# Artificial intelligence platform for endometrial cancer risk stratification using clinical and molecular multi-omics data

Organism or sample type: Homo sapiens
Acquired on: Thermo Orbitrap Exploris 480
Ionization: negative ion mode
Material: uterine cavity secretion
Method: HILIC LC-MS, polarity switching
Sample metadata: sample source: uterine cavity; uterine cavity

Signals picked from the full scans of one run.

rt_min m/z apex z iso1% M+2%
4.77 607.310 4.3e5 1 33 -
4.77 427.218 3.5e5 - - -
4.78 823.823 2.1e6 1 22 -
4.78 139.026 4.0e5 - - -
4.78 146.082 3.3e5 - - -
4.79 850.842 2.8e6 1 24 -
4.79 471.245 2.7e5 - - -
4.81 103.040 2.1e6 1 7 -
4.81 96.020 3.8e5 - - -
4.82 119.035 1.3e6 1 5 -
4.82 196.843 3.4e5 - - -
4.83 111.020 5.4e5 - - -
4.84 970.886 1.1e6 1 30 -
4.84 128.072 6.7e5 1 12 -
4.84 89.028 4.3e5 - - -
4.84 318.029 2.9e5 - - -
4.85 608.048 9.8e5 1 20 -
4.85 267.010 3.9e5 - - -
4.85 988.896 2.6e5 1 42 -
4.86 299.968 3.3e5 - - -
4.86 469.056 2.7e5 - - -
4.87 337.044 2.3e6 1 11 -
4.87 96.020 2.3e6 1 4 -
4.87 102.020 1.3e6 - - -
4.87 403.027 9.7e5 1 14 8
4.87 592.074 9.6e5 1 21 -
4.87 82.030 8.5e5 - - -
4.87 111.020 6.6e5 - - -
4.87 373.209 5.2e5 - - -
4.88 387.053 2.6e6 1 12 2
4.88 134.895 2.4e6 - - -
4.88 126.020 1.7e6 - - -
4.88 144.030 1.3e6 - - -
4.88 305.018 9.9e5 1 14 -
4.88 128.072 9.1e5 1 8 -
4.88 136.892 8.7e5 - - -
4.88 122.000 7.6e5 - - -
4.88 183.029 7.4e5 - - -
4.88 181.000 5.0e5 - - -
4.88 112.015 4.4e5 - - -
4.88 111.031 4.4e5 - - -
4.88 204.014 3.1e5 - - -
4.89 130.094 3.9e5 - - -
4.91 179.997 5.9e5 - - -
4.91 292.130 5.8e5 1 16 -
4.91 226.058 5.5e5 - - -
4.92 219.077 7.6e5 - - -
4.92 209.095 6.0e5 1 9 -
4.92 197.808 3.4e5 - - -
4.92 195.811 3.1e5 - - -
4.92 157.077 3.0e5 - - -
4.93 322.141 4.3e5 - - -
4.93 283.164 3.7e5 - - -
4.93 130.082 3.7e5 - - -
4.94 226.083 2.8e6 1 11 -
4.94 288.156 1.2e6 1 14 -
4.94 130.081 3.7e5 - - -
4.94 303.233 3.4e5 - - -
4.95 174.056 9.6e5 1 11 64
4.95 190.051 9.4e5 1 15 -
4.95 151.007 9.1e5 - - -
4.95 235.072 5.3e5 1 16 -
4.95 226.039 5.2e5 - - -
4.96 102.020 3.7e6 1 3 -
4.96 74.025 1.9e6 - - -
4.96 116.035 1.9e6 1 6 -
4.96 122.072 8.7e5 - - -
4.96 193.073 4.5e5 - - -
4.96 323.110 3.5e5 - - -
4.97 75.009 1.8e6 - - -
4.97 98.025 1.7e6 - - -
4.97 437.252 3.6e5 - - -
4.97 166.018 3.1e5 - - -
4.98 134.895 3.1e6 - - -
4.98 136.892 9.1e5 - - -
4.98 380.714 5.9e5 - - -
4.98 166.062 4.2e5 - - -
4.98 196.843 4.1e5 - - -
4.98 135.895 3.6e5 - - -
4.98 92.928 3.0e5 - - -
4.98 541.266 3.0e5 1 42 -
4.98 847.868 2.7e5 - - -
4.99 156.991 9.2e5 - - -
4.99 357.109 6.6e5 1 17 -
4.99 144.067 3.6e5 - - -
4.99 235.083 3.0e5 - - -
5.01 369.134 1.4e6 1 14 -
5.02 130.051 9.8e5 - - -
5.02 222.135 5.1e5 - - -
5.02 328.107 3.8e5 1 17 -
5.02 100.040 3.6e5 - - -
5.02 233.021 3.1e5 - - -
5.03 787.847 8.0e5 - - -
5.03 198.125 3.2e5 - - -
5.03 936.897 2.6e5 1 32 -
5.04 230.047 1.4e6 1 8 -
5.04 328.045 4.2e5 - - -
5.04 319.077 4.1e5 - - -
5.04 163.061 3.6e5 - - -
5.05 543.278 2.7e6 1 26 5
